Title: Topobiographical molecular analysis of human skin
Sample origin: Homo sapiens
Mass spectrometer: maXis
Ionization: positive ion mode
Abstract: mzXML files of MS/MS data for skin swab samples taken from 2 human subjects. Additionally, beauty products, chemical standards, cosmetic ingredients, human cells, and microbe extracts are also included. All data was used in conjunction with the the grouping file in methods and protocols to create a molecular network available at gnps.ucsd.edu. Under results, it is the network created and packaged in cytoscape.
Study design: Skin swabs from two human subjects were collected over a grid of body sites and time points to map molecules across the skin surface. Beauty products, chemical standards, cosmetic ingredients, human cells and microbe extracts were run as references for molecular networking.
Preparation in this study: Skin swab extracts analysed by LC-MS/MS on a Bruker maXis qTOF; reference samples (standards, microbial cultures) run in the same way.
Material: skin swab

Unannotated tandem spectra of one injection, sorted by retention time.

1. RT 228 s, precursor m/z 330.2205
big peaks [>50%]: 149.0590 209.1144 295.1914 | mid-size peaks [10-50%]: 105.0328 149.0957 150.0655 197.1124 277.2146 296.1927 | small peaks [<10%]: 109.0655 151.0738 210.1206 244.1084 245.1999

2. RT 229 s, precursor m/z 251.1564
big peaks [>50%]: 233.1454 249.1462 | mid-size peaks [10-50%]: 110.0722 123.1108 125.0953 129.0690 159.1195 168.0810 177.0542 189.1244 208.1383 218.1092 243.1156 249.1040

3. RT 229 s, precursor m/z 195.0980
big peaks [>50%]: 105.0333 | mid-size peaks [10-50%]: 119.0831 123.0420 129.0712 135.1148 175.1485 | small peaks [<10%]: 93.0599 106.0370 125.0219 133.1013 143.0722 155.0760 165.0660 193.1603

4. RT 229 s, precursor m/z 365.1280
big peaks [>50%]: 105.0312 117.0675 168.0733 363.1798 363.2162 | mid-size peaks [10-50%]: 137.0606 143.0912 182.0841 225.1100 229.1190 243.0939 247.1685 250.1537 270.1467

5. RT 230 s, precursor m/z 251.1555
big peaks [>50%]: 233.1528 249.1451 | mid-size peaks [10-50%]: 91.0551 105.0333 119.0832 123.1197 160.9918 169.0490 181.1009 191.0982 193.0481 195.1560 218.0754 219.1337

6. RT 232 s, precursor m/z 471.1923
big peaks [>50%]: 309.1479 | mid-size peaks [10-50%]: 147.0424 252.0743 261.1085 310.1514 | small peaks [<10%]: 137.0529 158.0725 162.0658 195.0809 207.0811 229.0850 233.0844 235.0737 236.0828

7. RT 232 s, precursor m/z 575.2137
big peaks [>50%]: 337.1039 | mid-size peaks [10-50%]: 261.1082 335.1841 338.1060 365.1302 | small peaks [<10%]: 113.0561 167.1183 168.0758 185.1337 197.0100 229.1008 401.1312 428.1840 437.6736

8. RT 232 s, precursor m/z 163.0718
big peaks [>50%]: 105.0327 163.0748 | mid-size peaks [10-50%]: 106.0370 | small peaks [<10%]: 112.0352 127.0060 132.9808 134.0675 139.9902 140.0114

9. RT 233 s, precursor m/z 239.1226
big peaks [>50%]: 163.0748 | mid-size peaks [10-50%]: 105.0325 164.0772

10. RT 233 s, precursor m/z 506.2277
big peaks [>50%]: 309.1471 | mid-size peaks [10-50%]: 107.0516 139.0737 143.0816 162.0673 190.0968 222.0835 235.0727 261.1085 294.1224 310.1509 311.1494 471.2011 472.2019

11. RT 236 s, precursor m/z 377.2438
big peaks [>50%]: 359.2424 | mid-size peaks [10-50%]: 109.0635 125.0943 217.1421 218.1504 249.1887 250.1091 255.1239 267.2025 279.2211 295.1973 341.2267 360.2455 375.1615

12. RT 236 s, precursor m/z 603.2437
big peaks [>50%]: 365.1342 | mid-size peaks [10-50%]: 261.1089 366.1393 | small peaks [<10%]: 167.0695 262.1129 338.1779 351.8037 363.1774 366.1931 367.1377 423.9980 427.2384 569.3474 582.5715
